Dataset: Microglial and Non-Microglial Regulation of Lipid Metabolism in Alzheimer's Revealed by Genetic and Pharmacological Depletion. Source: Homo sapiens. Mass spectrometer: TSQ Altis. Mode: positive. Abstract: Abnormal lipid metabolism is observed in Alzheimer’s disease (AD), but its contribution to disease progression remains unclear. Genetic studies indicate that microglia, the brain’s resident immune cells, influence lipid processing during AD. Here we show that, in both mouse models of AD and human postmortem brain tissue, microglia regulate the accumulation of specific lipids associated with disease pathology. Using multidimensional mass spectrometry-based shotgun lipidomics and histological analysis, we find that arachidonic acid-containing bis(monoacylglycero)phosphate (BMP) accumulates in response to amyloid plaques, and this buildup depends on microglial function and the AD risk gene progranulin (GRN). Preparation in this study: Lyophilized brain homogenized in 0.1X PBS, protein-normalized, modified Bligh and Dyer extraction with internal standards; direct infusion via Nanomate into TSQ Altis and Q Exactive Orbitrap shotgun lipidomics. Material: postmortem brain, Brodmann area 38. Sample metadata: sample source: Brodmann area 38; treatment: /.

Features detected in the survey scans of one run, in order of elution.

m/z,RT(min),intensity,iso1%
999.0,6.40,2.2e5,-
897.0,6.41,2.8e5,-
904.7,6.41,2.8e5,-
657.4,6.41,2.7e5,-
985.9,6.41,2.6e5,-
924.3,6.41,2.5e5,-
953.2,6.41,2.2e5,-
602.3,6.41,2.1e5,-
621.9,6.43,2.6e5,-
950.5,6.43,2.4e5,-
938.9,6.43,2.4e5,-
922.2,6.43,2.4e5,-
976.6,6.43,2.2e5,-
978.5,6.44,2.8e5,-
990.3,6.44,2.4e5,-
986.2,6.45,2.7e5,89
972.1,6.45,2.5e5,-
956.1,6.45,2.5e5,-
880.1,6.45,2.5e5,87
952.2,6.45,2.4e5,-
942.9,6.47,2.7e5,-
641.0,6.47,2.6e5,-
969.1,6.47,2.6e5,-
868.2,6.48,2.7e5,-
662.8,6.48,2.7e5,-
715.1,6.48,2.7e5,-
970.7,6.48,2.7e5,-
895.1,6.48,2.6e5,-
628.6,6.48,2.3e5,-
911.3,6.48,2.3e5,-
610.0,6.48,2.1e5,-
968.3,6.49,2.6e5,-
666.1,6.49,2.5e5,-
676.8,6.49,2.4e5,-
658.0,6.51,2.8e5,-
728.9,6.51,2.6e5,-
978.1,6.51,2.5e5,93
895.9,6.52,2.7e5,-
973.4,6.52,2.3e5,-
888.1,6.52,2.2e5,-
830.0,6.52,1.7e5,-
869.4,6.53,2.8e5,-
974.2,6.53,2.5e5,-
937.7,6.53,2.5e5,-
966.0,6.53,2.4e5,-
905.1,6.55,2.9e5,-
924.7,6.55,2.7e5,-
982.2,6.55,2.6e5,-
678.7,6.55,2.3e5,-
988.5,6.55,2.3e5,-
971.6,6.56,2.8e5,-
626.8,6.56,2.7e5,-
968.8,6.56,2.4e5,-
972.5,6.57,2.8e5,-
991.2,6.57,2.6e5,-
988.0,6.57,2.5e5,-
935.2,6.57,2.4e5,-
933.1,6.57,2.3e5,-
870.3,6.59,2.7e5,-
953.1,6.59,1.8e5,-
923.1,6.60,2.6e5,-
906.1,6.60,2.4e5,87
980.0,6.60,2.3e5,-
888.7,6.61,2.7e5,-
637.7,6.61,2.4e5,-
989.3,6.61,2.0e5,-
618.8,6.63,2.8e5,-
993.1,6.63,2.0e5,-
892.2,6.64,2.7e5,-
985.5,6.65,2.5e5,-
960.7,6.65,2.3e5,-
857.1,6.65,1.8e5,-
998.4,6.67,2.2e5,-
936.2,6.68,2.2e5,-
893.1,6.68,1.9e5,-
690.0,6.69,2.7e5,-
646.6,6.69,2.5e5,-
887.1,6.69,2.4e5,-
960.9,6.69,2.0e5,-
964.3,6.71,2.5e5,-
919.4,6.71,2.3e5,-
649.8,6.71,2.2e5,-
869.0,6.71,2.1e5,-
983.1,6.71,2.0e5,-
994.9,6.71,2.0e5,-
878.0,6.72,2.5e5,-
971.9,6.72,2.5e5,-
939.3,6.72,2.0e5,-
610.3,6.73,2.7e5,-
985.0,6.75,2.3e5,-
620.3,6.75,2.2e5,-
908.1,6.75,2.0e5,-
940.2,6.77,2.2e5,-
860.1,6.77,1.8e5,-
917.4,6.79,2.6e5,-
971.2,6.79,2.4e5,-
937.2,6.79,2.3e5,-
889.2,6.79,1.9e5,-
838.9,6.80,2.3e5,-
632.0,6.80,2.0e5,-
934.4,6.83,2.5e5,-
875.3,6.83,2.4e5,-
909.1,6.83,2.1e5,-
608.7,6.83,2.0e5,-
890.1,6.84,2.3e5,-
981.0,6.85,2.5e5,-
994.5,6.85,2.5e5,-
951.3,6.85,2.1e5,-
983.8,6.85,1.9e5,-
650.9,6.87,2.7e5,-
894.1,6.87,2.3e5,-
984.5,6.87,2.3e5,-
858.0,6.87,2.1e5,-
873.7,6.88,2.8e5,-
949.5,6.88,2.6e5,-
895.6,6.89,2.9e5,-
882.4,6.89,2.4e5,-
886.6,6.92,2.5e5,-
960.2,6.92,2.3e5,-
857.3,6.92,2.2e5,-
921.0,6.92,2.2e5,-
641.6,6.92,1.9e5,-
672.8,6.93,2.6e5,-
